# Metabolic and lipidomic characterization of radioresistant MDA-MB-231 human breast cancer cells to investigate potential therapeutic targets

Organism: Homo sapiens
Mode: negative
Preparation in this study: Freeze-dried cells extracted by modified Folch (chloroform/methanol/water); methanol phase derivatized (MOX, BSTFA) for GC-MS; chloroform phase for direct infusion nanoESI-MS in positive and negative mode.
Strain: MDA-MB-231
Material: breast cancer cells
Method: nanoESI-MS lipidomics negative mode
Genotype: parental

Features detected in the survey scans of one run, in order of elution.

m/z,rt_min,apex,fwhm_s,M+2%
845.6,1.58,3.1e3,5,-
1013.6,1.58,2.6e3,7,-
606.9,1.58,5.2e3,9,-
510.2,1.58,3.8e3,8,-
578.5,1.58,3.8e3,2,-
1068.6,1.58,3.2e3,5,-
859.5,1.58,2.8e3,7,-
511.1,1.58,6.4e3,5,-
592.1,1.58,4.4e3,4,-
816.4,1.58,3.4e3,5,-
838.5,1.58,2.6e3,4,-
793.5,1.58,2.4e3,11,-
761.0,1.59,6.3e3,7,-
550.1,1.59,4.5e3,4,-
612.6,1.59,4.1e3,8,-
618.1,1.59,3.8e3,6,-
831.2,1.59,2.6e3,7,-
820.3,1.59,2.5e3,3,-
590.2,1.59,4.5e3,6,-
613.1,1.59,4.3e3,8,-
614.0,1.59,4.1e3,10,-
775.5,1.59,3.0e3,4,-
746.4,1.59,2.8e3,2,-
749.6,1.59,3.4e3,6,-
792.6,1.59,3.0e3,8,-
719.5,1.59,2.9e3,2,-
557.9,1.59,2.8e3,1,-
1014.7,1.59,2.6e3,2,-
511.8,1.59,2.5e3,3,-
1041.1,1.59,3.5e3,6,-
831.9,1.59,3.4e3,2,-
1012.6,1.59,3.4e3,3,-
590.9,1.59,3.3e3,8,-
576.1,1.59,3.1e3,7,-
551.1,1.59,3.0e3,7,-
790.5,1.59,5.5e3,3,-
719.6,1.59,3.2e3,3,-
838.6,1.59,2.8e3,3,-
1042.6,1.59,2.6e3,14,-
634.2,1.59,2.6e3,2,-
716.6,1.59,2.4e3,5,-
509.5,1.60,4.9e3,1,-
588.3,1.60,3.7e3,2,-
745.6,1.60,2.6e3,7,-
532.6,1.60,2.6e3,1,-
583.8,1.60,6.3e3,3,-
511.1,1.60,5.6e3,3,-
589.0,1.60,4.6e3,10,-
540.1,1.60,3.7e3,6,-
831.5,1.60,2.9e3,2,-
1060.4,1.60,2.7e3,2,-
619.0,1.60,2.5e3,10,-
632.8,1.60,3.5e3,8,-
1068.5,1.60,3.2e3,14,-
832.2,1.60,3.2e3,7,-
721.6,1.60,3.2e3,3,-
614.3,1.60,3.0e3,2,-
744.6,1.60,2.6e3,4,-
1065.3,1.60,2.5e3,3,-
610.3,1.60,6.3e3,12,-
789.3,1.60,6.2e3,7,-
863.8,1.60,5.8e3,1,-
558.5,1.60,5.6e3,4,-
594.7,1.60,5.1e3,2,-
784.2,1.60,4.4e3,15,-
596.6,1.60,4.3e3,2,-
550.1,1.60,4.0e3,15,-
557.3,1.60,3.9e3,3,-
510.2,1.60,3.8e3,9,-
889.6,1.60,3.4e3,5,-
750.8,1.60,2.8e3,1,-
837.6,1.60,2.6e3,7,-
616.7,1.60,2.5e3,2,-
611.1,1.60,6.6e3,11,-
568.0,1.60,5.9e3,3,-
534.2,1.60,5.4e3,7,-
805.5,1.60,3.7e3,9,-
806.1,1.60,3.0e3,3,-
1087.9,1.60,2.7e3,6,-
777.4,1.60,2.6e3,1,-
721.5,1.60,2.6e3,4,-
1089.4,1.60,2.5e3,6,-
886.6,1.61,5.3e3,4,-
775.6,1.61,4.1e3,4,-
819.3,1.61,3.5e3,3,-
762.3,1.61,3.4e3,9,-
597.9,1.61,2.6e3,2,-
808.3,1.61,5.6e3,13,-
595.4,1.61,4.4e3,3,-
864.7,1.61,3.4e3,3,-
576.2,1.61,3.1e3,6,-
750.6,1.61,2.9e3,3,-
718.6,1.61,5.5e3,7,-
589.6,1.61,3.7e3,2,-
722.6,1.61,3.2e3,3,-
812.5,1.61,3.2e3,9,-
581.1,1.61,3.1e3,11,-
579.0,1.61,3.0e3,4,-
552.5,1.61,2.9e3,1,-
773.6,1.61,2.9e3,4,-
